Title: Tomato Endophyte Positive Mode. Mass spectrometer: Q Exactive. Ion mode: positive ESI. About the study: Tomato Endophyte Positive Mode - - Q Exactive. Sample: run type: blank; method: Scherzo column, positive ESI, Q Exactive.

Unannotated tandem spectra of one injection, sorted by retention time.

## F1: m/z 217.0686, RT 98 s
70.0658; 2 | 79.0546; 2 | 87.0442; 3 | 107.8936; 2 | 111.0443; 3 | 113.0244; 2 | 119.0857; 3 | 127.0942; 3 | 149.0135; 3 | 157.0661; 3 | 161.0120; 6 | 177.0071; 3 | 189.0911; 3 | 189.1635; 3 | 194.9428; 3 | 198.1131; 4 | 199.0134; 5 | 199.1154; 3 | 212.0798; 3 | 217.0689; 100

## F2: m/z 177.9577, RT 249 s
91.0543; 39 | 95.0492; 3 | 119.0493; 77 | 136.9310; 3 | 145.0285; 5 | 150.0551; 15 | 154.9419; 14 | 172.9528; 100

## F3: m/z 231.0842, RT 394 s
84.9598; 1 | 95.0129; 7 | 140.9858; 1 | 151.0181; 1 | 158.9969; 7 | 161.0121; 3 | 177.0073; 4 | 184.9567; 1 | 186.9917; 11 | 192.9457; 1 | 205.0024; 11 | 207.9714; 1 | 212.9702; 1 | 213.0947; 1 | 223.0132; 1 | 231.0842; 100

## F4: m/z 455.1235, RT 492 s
98.9754; 77 | 116.9860; 97 | 134.9966; 100 | 153.0074; 6 | 158.9967; 64 | 177.0073; 80 | 219.0182; 7 | 249.0800; 11 | 265.0744; 16 | 267.0910; 10 | 275.0608; 7 | 291.0901; 6 | 293.0696; 18 | 295.0848; 4 | 311.0793; 25 | 313.0959; 3 | 317.0694; 12 | 329.0913; 4 | 335.0802; 83 | 353.0913; 63 | 359.0814; 21 | 371.1015; 18 | 377.0912; 24 | 395.1001; 23 | 455.1292; 8

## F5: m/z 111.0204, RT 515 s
83.0493; 9 | 88.0044; 100 | 89.0020; 4 | 97.0097; 75 | 106.0149; 5

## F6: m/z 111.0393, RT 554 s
83.0494; 5 | 87.0043; 4 | 88.0044; 100 | 93.0700; 3 | 97.0097; 70 | 106.0150; 5

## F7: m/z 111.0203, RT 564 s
87.0042; 8 | 88.0044; 100 | 89.0019; 3 | 97.0097; 72 | 106.0149; 4

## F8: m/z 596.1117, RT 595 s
81.0701; 6 | 167.0703; 6 | 214.0157; 5 | 234.0190; 6 | 235.0275; 22 | 241.0383; 13 | 242.0106; 24 | 252.0303; 5 | 253.0414; 9 | 257.0344; 12 | 260.0211; 10 | 265.0378; 13 | 266.0461; 19 | 275.0439; 6 | 281.0703; 4 | 283.0497; 6 | 284.0555; 5 | 295.0489; 5 | 412.0804; 6 | 430.0926; 26 | 445.1187; 13 | 475.1311; 4 | 493.1380; 27 | 537.0782; 12 | 555.0858; 19 | 573.0969; 100 | 591.1059; 55 | 596.1139; 5

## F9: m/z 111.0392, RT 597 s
87.0043; 9 | 88.0044; 100 | 89.0019; 3 | 97.0097; 71 | 106.0150; 4

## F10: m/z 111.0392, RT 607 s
87.0042; 9 | 88.0044; 100 | 89.0020; 5 | 97.0096; 72 | 106.0149; 4

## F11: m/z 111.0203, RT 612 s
87.0042; 10 | 88.0044; 100 | 97.0097; 71 | 106.0149; 4

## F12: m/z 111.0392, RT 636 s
83.0494; 3 | 87.0042; 8 | 88.0044; 100 | 89.0020; 4 | 97.0097; 70 | 106.0150; 4

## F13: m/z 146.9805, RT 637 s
91.0543; 19 | 105.9539; 7 | 119.0493; 27 | 119.0857; 5 | 123.9645; 100 | 146.9805; 6

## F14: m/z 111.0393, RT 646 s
87.0042; 7 | 88.0044; 100 | 89.0020; 4 | 97.0097; 72 | 106.0149; 4

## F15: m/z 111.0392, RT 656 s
87.0042; 7 | 88.0044; 100 | 97.0096; 69 | 106.0149; 4

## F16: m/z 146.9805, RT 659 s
91.0543; 15 | 105.9539; 6 | 119.0493; 24 | 119.0856; 5 | 123.9645; 100 | 146.9804; 6

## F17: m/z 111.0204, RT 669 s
87.0043; 7 | 88.0045; 100 | 89.0020; 4 | 97.0097; 68 | 106.0150; 4

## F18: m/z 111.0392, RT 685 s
87.0043; 5 | 88.0044; 100 | 97.0097; 69 | 106.0150; 4

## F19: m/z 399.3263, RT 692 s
71.0859; 27 | 81.0703; 53 | 83.0859; 29 | 93.0697; 27 | 95.0857; 56 | 97.0650; 31 | 97.1014; 19 | 105.0702; 21 | 107.0854; 40 | 109.0650; 30 | 109.1013; 44 | 119.0859; 15 | 121.0650; 28 | 121.1014; 20 | 123.0420; 24 | 123.0806; 16 | 131.0861; 9 | 133.1015; 9 | 135.1167; 31 | 137.0597; 21 | 145.1013; 15 | 147.0806; 9 | 149.1327; 16 | 163.1485; 9 | 173.0966; 18 | 247.2424; 23 | 381.3159; 24 | 399.3236; 100

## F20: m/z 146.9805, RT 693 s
91.0544; 11 | 105.9539; 6 | 119.0494; 16 | 119.0857; 5 | 123.9646; 100 | 146.9805; 6

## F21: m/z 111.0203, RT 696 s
87.0043; 5 | 88.0044; 100 | 97.0097; 72 | 106.0150; 4

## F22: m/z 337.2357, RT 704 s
79.0545; 9 | 81.0701; 31 | 83.0857; 11 | 91.0544; 6 | 93.0699; 8 | 95.0857; 26 | 97.0649; 4 | 97.1012; 9 | 105.0701; 6 | 107.0857; 11 | 109.0649; 4 | 109.1015; 13 | 113.0598; 5 | 119.0857; 6 | 121.1015; 8 | 123.0808; 7 | 123.1170; 7 | 125.0964; 3 | 131.0858; 3 | 133.1013; 5 | 135.1167; 4 | 137.0965; 4 | 147.1172; 3 | 149.0058; 5 | 273.1852; 4 | 279.1202; 4 | 291.1954; 15 | 337.2350; 100

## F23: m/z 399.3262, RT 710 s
71.0858; 22 | 79.0546; 16 | 81.0702; 52 | 83.0858; 35 | 93.0700; 24 | 95.0857; 58 | 97.0650; 42 | 97.1015; 23 | 105.0700; 18 | 107.0855; 25 | 109.0651; 48 | 109.1013; 37 | 121.0650; 33 | 121.1012; 25 | 123.1168; 16 | 131.0857; 16 | 133.1005; 14 | 135.1169; 24 | 137.0598; 16 | 145.1015; 24 | 147.0805; 18 | 147.1170; 14 | 159.0797; 13 | 161.0952; 14 | 173.0968; 25 | 247.2417; 17 | 381.3139; 32 | 399.3224; 100

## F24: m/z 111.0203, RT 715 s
87.0042; 6 | 88.0044; 100 | 97.0097; 68 | 106.0150; 4

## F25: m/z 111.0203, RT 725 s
87.0042; 7 | 88.0044; 100 | 89.0020; 3 | 93.0701; 3 | 97.0097; 68 | 106.0150; 4

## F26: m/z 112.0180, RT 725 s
70.9422; 3 | 88.0045; 9 | 89.0021; 100 | 97.0097; 7 | 98.0074; 79 | 100.0107; 3 | 107.0127; 5

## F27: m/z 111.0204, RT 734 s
87.0042; 6 | 88.0044; 100 | 89.0020; 3 | 93.0700; 3 | 97.0097; 67 | 106.0150; 4

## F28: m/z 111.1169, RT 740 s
87.0042; 7 | 88.0044; 100 | 89.0021; 9 | 93.0701; 4 | 97.0097; 69 | 98.0073; 6 | 106.0151; 4

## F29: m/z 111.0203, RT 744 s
87.0043; 7 | 88.0044; 100 | 93.0701; 4 | 97.0097; 67 | 106.0150; 3

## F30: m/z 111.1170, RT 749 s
87.0043; 8 | 88.0044; 100 | 89.0021; 9 | 93.0701; 3 | 97.0097; 69 | 98.0073; 6 | 106.0150; 4

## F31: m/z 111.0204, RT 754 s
87.0043; 8 | 88.0045; 100 | 89.0021; 3 | 93.0702; 4 | 97.0097; 71 | 106.0151; 4

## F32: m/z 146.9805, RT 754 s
91.0544; 16 | 105.9539; 6 | 119.0494; 26 | 119.0858; 4 | 123.9646; 100 | 146.9807; 6

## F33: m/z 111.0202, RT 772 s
87.0042; 8 | 88.0044; 100 | 89.0020; 4 | 93.0699; 4 | 97.0097; 70 | 106.0150; 4

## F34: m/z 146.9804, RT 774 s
91.0543; 16 | 105.9539; 7 | 119.0493; 29 | 119.0857; 4 | 123.9645; 100 | 146.9805; 7

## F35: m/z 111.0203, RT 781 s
87.0042; 9 | 88.0044; 100 | 89.0020; 3 | 93.0699; 4 | 97.0097; 72 | 106.0150; 3

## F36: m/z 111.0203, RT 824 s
87.0042; 12 | 88.0044; 100 | 89.0020; 3 | 93.0700; 4 | 97.0097; 71 | 106.0149; 4

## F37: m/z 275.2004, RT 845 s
79.0542; 12 | 81.0703; 17 | 83.0854; 8 | 91.0542; 22 | 93.0699; 17 | 95.0855; 11 | 97.0646; 7 | 105.0701; 39 | 107.0859; 20 | 109.0645; 10 | 109.1008; 9 | 117.0697; 5 | 119.0858; 29 | 121.1010; 11 | 123.0801; 8 | 131.0852; 12 | 133.1015; 29 | 135.0797; 9 | 135.1164; 9 | 145.1013; 15 | 147.1174; 17 | 149.0956; 9 | 159.1165; 11 | 163.1110; 9 | 183.1165; 5 | 239.1790; 10 | 257.1896; 14 | 275.1987; 100

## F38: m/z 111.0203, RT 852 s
70.0656; 3 | 83.0494; 4 | 87.0043; 12 | 88.0044; 100 | 89.0020; 4 | 93.0700; 10 | 97.0097; 81 | 106.0149; 6

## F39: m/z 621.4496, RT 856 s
119.0865; 2 | 290.2800; 2 | 326.8604; 1 | 328.0361; 2 | 340.1985; 2 | 343.2277; 11 | 344.0747; 2 | 353.2843; 2 | 533.2542; 2 | 561.2866; 10 | 621.4490; 100

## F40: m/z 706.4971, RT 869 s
251.0468; 5 | 327.0783; 60 | 383.1417; 43 | 439.2040; 65 | 495.2666; 100 | 551.3295; 41 | 607.3925; 53 | 663.4551; 31

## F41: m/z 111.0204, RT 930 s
88.0045; 100 | 89.0020; 3 | 97.0098; 71 | 106.0150; 4

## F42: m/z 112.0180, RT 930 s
88.0045; 11 | 89.0021; 100 | 97.0097; 7 | 98.0075; 71 | 98.0172; 11 | 100.0110; 3 | 107.0127; 5

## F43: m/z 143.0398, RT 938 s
70.0129; 3 | 78.9973; 5 | 79.0182; 31 | 84.9599; 6 | 88.0234; 23 | 97.0078; 43 | 97.0286; 3 | 102.0133; 5 | 118.9677; 4 | 120.0238; 100 | 125.0236; 4 | 138.0343; 4

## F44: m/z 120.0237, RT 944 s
78.9309; 4 | 78.9972; 12 | 96.9415; 3 | 97.0078; 100 | 102.0132; 5 | 102.0915; 17 | 120.0238; 88

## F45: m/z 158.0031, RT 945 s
78.9973; 7 | 84.0446; 3 | 97.0078; 73 | 106.9921; 30 | 112.0759; 5 | 112.1122; 6 | 125.0027; 100 | 134.9723; 4 | 148.0184; 3

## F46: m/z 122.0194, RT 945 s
70.0130; 12 | 78.9974; 5 | 79.0182; 98 | 80.9316; 4 | 88.0234; 62 | 97.0078; 42 | 97.0287; 3 | 98.9421; 3 | 99.0034; 4 | 116.9664; 6 | 122.0195; 100

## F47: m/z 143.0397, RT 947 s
78.9973; 5 | 79.0181; 7 | 84.9600; 4 | 88.0234; 6 | 97.0078; 43 | 102.0132; 5 | 120.0238; 100

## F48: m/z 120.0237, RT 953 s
78.9973; 11 | 97.0078; 100 | 102.0133; 5 | 102.0915; 9 | 120.0238; 88

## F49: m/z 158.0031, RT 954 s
78.9972; 8 | 84.0447; 5 | 97.0078; 71 | 106.9921; 32 | 112.0758; 6 | 112.1122; 5 | 125.0027; 100 | 128.9511; 3 | 134.9725; 4 | 146.9616; 3 | 148.0186; 4

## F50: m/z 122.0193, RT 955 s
70.0130; 2 | 78.9974; 5 | 79.0181; 21 | 80.9315; 3 | 88.0233; 13 | 97.0078; 42 | 98.9420; 2 | 99.0034; 4 | 104.0082; 2 | 105.0704; 2 | 116.9663; 6 | 120.0238; 3 | 122.0194; 100

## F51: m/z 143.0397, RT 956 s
78.9973; 6 | 84.9599; 4 | 97.0078; 44 | 102.0131; 5 | 120.0238; 100 | 125.0236; 3
